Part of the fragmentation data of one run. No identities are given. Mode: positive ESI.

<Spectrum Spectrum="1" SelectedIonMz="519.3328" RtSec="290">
<m_z>95.0161 99.0523 149.0944 167.0620 225.1178 227.9300 264.1806 273.1314 315.1750 325.2337 501.3330 517.2748 517.3206 519.3372</m_z>
<I>12 9 11 13 9 10 10 10 10 10 25 24 36 100</I>
</Spectrum>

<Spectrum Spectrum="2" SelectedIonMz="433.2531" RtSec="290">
<m_z>161.0983 179.0125 189.1115 225.1420 232.9905 240.1637 266.1673 284.2697 297.1361 347.1605 355.1933 373.2492 377.2657 431.2267</m_z>
<I>46 38 34 37 42 42 41 39 34 40 35 49 43 100</I>
</Spectrum>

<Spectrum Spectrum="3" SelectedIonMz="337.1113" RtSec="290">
<m_z>81.0688 125.0861 151.1033 176.0744 227.1159 245.0796 251.0341 253.1705 254.2109 293.2008 301.0978 309.1389 321.1953 335.1866</m_z>
<I>47 54 42 57 45 54 43 53 63 50 44 53 54 100</I>
</Spectrum>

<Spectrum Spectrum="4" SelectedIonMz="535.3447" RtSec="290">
<m_z>107.0694 113.0581 175.0986 184.0713 191.1462 193.1139 249.1624 321.1067 325.1465 336.1705 517.2818 533.2504 533.3051 533.3790</m_z>
<I>24 24 24 36 26 25 30 26 24 25 24 35 100 27</I>
</Spectrum>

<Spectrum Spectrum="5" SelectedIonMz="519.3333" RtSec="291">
<m_z>141.0784 173.0999 180.1243 191.1015 229.0521 283.2081 301.1771 379.2201 403.2090 499.3159 503.3655 517.2435 517.2914 519.3338</m_z>
<I>13 19 16 13 13 23 13 20 23 14 13 15 89 100</I>
</Spectrum>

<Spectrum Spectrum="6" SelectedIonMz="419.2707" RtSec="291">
<m_z>97.1029 155.1060 167.0725 167.1467 245.1311 278.1161 306.1819 385.2759 400.2255 401.2643 417.1935 417.2656 417.3057 419.2691</m_z>
<I>45 57 44 45 95 48 51 52 75 54 62 43 48 100</I>
</Spectrum>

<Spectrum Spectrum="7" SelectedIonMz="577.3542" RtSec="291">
<m_z>97.0645 111.0829 127.0812 242.1765 261.1469 273.0762 293.1351 312.2197 335.2351 337.0866 363.2077 393.1895 575.3317 577.3486</m_z>
<I>23 18 21 17 21 18 24 23 23 24 20 17 50 100</I>
</Spectrum>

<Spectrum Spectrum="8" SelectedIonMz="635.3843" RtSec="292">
<m_z>109.0738 125.0509 189.0919 227.1565 249.1490 317.1404 321.1994 335.2113 354.0596 375.2240 434.2883 618.3737 633.3353 633.3979</m_z>
<I>33 25 24 25 24 33 27 34 25 36 24 31 67 100</I>
</Spectrum>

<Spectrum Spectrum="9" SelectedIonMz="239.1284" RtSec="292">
<m_z>125.0916 155.1925 163.0651 186.0106</m_z>
<I>86 100 59 93</I>
</Spectrum>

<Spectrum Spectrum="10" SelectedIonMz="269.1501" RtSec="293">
<m_z>109.1154 113.0884 115.0169 151.1282 159.1236 162.0757 189.1679 193.1756 195.0479 233.1725 235.2063 249.1618 251.2305 267.1686</m_z>
<I>95 100 65 80 61 74 99 66 65 76 61 57 97 66</I>
</Spectrum>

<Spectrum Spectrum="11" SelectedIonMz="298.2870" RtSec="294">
<m_z>131.1099 135.1167 152.1581 181.0880 184.1030 203.0776 237.1001 257.2503 262.2598 278.2576 279.2338 280.2607 280.3200 281.2748</m_z>
<I>18 32 23 18 19 17 16 23 17 22 34 100 19 38</I>
</Spectrum>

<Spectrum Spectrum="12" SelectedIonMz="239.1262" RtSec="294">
<m_z>93.0645 159.0638 163.0738 163.8577 195.1953 208.1378 211.2039 217.0778 221.1196 222.1999 223.0863</m_z>
<I>87 68 100 55 89 92 39 84 59 96 61</I>
</Spectrum>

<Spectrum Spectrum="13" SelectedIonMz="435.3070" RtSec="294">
<m_z>99.0437 111.0463 125.1030 134.0968 147.0620 155.0585 225.1182 320.1803 325.2006 326.1316 333.2286 384.2072 385.2110 433.2526</m_z>
<I>34 30 30 23 28 26 24 26 24 22 24 23 26 100</I>
</Spectrum>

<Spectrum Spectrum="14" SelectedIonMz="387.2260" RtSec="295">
<m_z>79.0569 145.0949 167.1501 173.0993 177.0827 201.0911 231.1519 257.1823 264.1289 289.2092 317.3050 352.1391 369.2612 387.2285</m_z>
<I>7 6 5 6 5 6 5 6 6 6 6 5 5 100</I>
</Spectrum>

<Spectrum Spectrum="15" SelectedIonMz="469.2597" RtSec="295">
<m_z>107.0852 110.1130 211.0607 259.1434 262.1924 272.2675 281.1333 285.1537 293.2062 381.2693 436.3972 453.3285 467.2012 467.2569</m_z>
<I>94 99 93 73 66 71 100 92 75 83 65 87 80 86</I>
</Spectrum>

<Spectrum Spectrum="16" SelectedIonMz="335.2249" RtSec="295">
<m_z>94.0772 103.0373 107.0716 171.1444 175.1053 177.0862 179.1131 187.1268 229.0565 235.0850 259.1689 272.1045 298.0810 333.2065</m_z>
<I>28 28 22 100 20 21 22 24 20 22 25 34 24 48</I>
</Spectrum>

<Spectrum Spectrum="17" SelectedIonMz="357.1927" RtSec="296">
<m_z>108.0491 135.1023 162.0656 178.1018 207.1472 232.1875 254.2409 255.2394 295.2617 309.1491 312.2253 337.2141 355.1914 357.1931</m_z>
<I>10 6 8 6 6 6 55 18 8 6 6 12 7 100</I>
</Spectrum>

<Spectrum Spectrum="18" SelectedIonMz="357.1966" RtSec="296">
<m_z>159.0709 171.0972 221.0643 247.1623 254.2575 255.2615 299.1671 323.2232 329.1255 340.2874 341.1641 355.2210 355.2593 355.2914</m_z>
<I>22 16 18 20 100 21 18 16 18 20 17 27 17 28</I>
</Spectrum>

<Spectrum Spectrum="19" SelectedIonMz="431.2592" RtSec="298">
<m_z>97.0643 133.0634 197.1087 217.1227 259.1537 275.1550 277.1404 281.2136 297.1040 314.1820 332.2952 425.2566 429.2213 429.2571</m_z>
<I>48 62 49 61 63 49 64 46 61 47 49 57 100 80</I>
</Spectrum>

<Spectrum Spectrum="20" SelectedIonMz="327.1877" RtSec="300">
<m_z>95.0948 107.1117 143.0939 164.1114 165.0920 172.1399 176.9844 183.1267 213.1875 215.0165 245.1960 249.1159 282.2219 291.1778</m_z>
<I>81 94 69 80 92 75 86 80 73 100 81 81 69 77</I>
</Spectrum>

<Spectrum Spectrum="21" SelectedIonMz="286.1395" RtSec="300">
<m_z>109.1025 111.1303 167.1057 171.0483 198.1454 201.0573 201.1527 202.0673 215.1892 240.2057 247.1475 249.1650 260.1996 267.1954</m_z>
<I>25 35 39 24 22 100 18 35 23 18 18 17 25 25</I>
</Spectrum>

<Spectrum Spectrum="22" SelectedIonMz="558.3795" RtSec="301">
<m_z>133.0909 171.1387 172.1427 177.1273 219.1384 293.2182 321.2419 367.6605 444.2351 483.3308 525.3080 541.3600 542.3725 543.3389</m_z>
<I>2 100 14 3 2 2 2 2 2 2 2 10 4 2</I>
</Spectrum>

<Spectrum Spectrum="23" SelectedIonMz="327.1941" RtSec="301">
<m_z>139.1533 165.1276 167.0950 174.9986 250.9339 251.0065 253.1742 265.2027 285.2485 285.2759 289.1908 293.2464 325.2278 327.1976</m_z>
<I>10 9 8 11 11 9 10 8 9 18 9 9 9 100</I>
</Spectrum>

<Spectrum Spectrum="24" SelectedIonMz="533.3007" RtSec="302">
<m_z>197.0767 211.1686 245.1492 267.1503 273.1356 301.1812 331.1729 448.3476 475.2879 482.2386 499.2410 531.2985 531.3690 533.2940</m_z>
<I>3 3 3 4 4 3 6 3 21 3 3 8 12 100</I>
</Spectrum>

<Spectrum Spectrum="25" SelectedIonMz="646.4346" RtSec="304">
<m_z>125.1020 171.1351 172.1298 206.1301 245.1246 253.1375 266.1363 289.1508 304.2829 323.2074 333.1907 644.3469 644.3870 646.4277</m_z>
<I>31 93 27 24 35 24 25 27 24 28 29 27 25 100</I>
</Spectrum>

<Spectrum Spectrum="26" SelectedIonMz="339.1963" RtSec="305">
<m_z>91.0477 121.0972 168.1410 224.1929 227.0590 252.1208 263.2066 268.1378 282.1084 303.2484 313.1955 337.1017 337.1917 339.1994</m_z>
<I>3 3 2 3 3 5 2 4 3 3 3 13 6 100</I>
</Spectrum>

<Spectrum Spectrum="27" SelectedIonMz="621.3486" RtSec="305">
<m_z>127.0761 227.9281 229.9205 241.1452 290.9344 291.9370 331.9564 351.9591 371.9630 455.9753 540.0072 558.0189 618.3537 619.3701</m_z>
<I>49 34 32 36 36 47 31 33 41 29 76 29 33 100</I>
</Spectrum>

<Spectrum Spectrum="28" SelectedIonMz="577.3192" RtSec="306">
<m_z>133.1090 173.1341 227.1914 246.1337 249.1449 265.1425 303.1841 332.1866 335.1731 338.1666 461.2432 574.2842 575.3217 575.4025</m_z>
<I>55 45 55 40 42 54 42 41 40 39 45 60 100 44</I>
</Spectrum>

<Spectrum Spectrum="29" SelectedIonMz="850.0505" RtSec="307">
<m_z>109.1061 165.0894 171.1344 177.0641 220.1012 248.9207 300.9232 406.1965 461.1720 543.9744 675.9850 807.9889 808.9661 850.0414</m_z>
<I>12 10 16 10 15 11 14 10 10 12 13 100 16 58</I>
</Spectrum>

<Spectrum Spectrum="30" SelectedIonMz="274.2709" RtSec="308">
<m_z>95.0848 121.1029 177.1269 187.1019 225.1128 226.2596 229.9904 231.1744 238.2526 256.2226 256.2584 257.2643 261.0314 274.2732</m_z>
<I>6 8 9 8 10 7 7 6 14 6 89 12 6 100</I>
</Spectrum>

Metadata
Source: Homo sapiens
Instrument: maXis
Preparation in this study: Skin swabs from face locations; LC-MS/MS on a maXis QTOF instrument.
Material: facial skin swab
Treatment: no cleanser (washout, water only)
Time: end of washout, week 4
Data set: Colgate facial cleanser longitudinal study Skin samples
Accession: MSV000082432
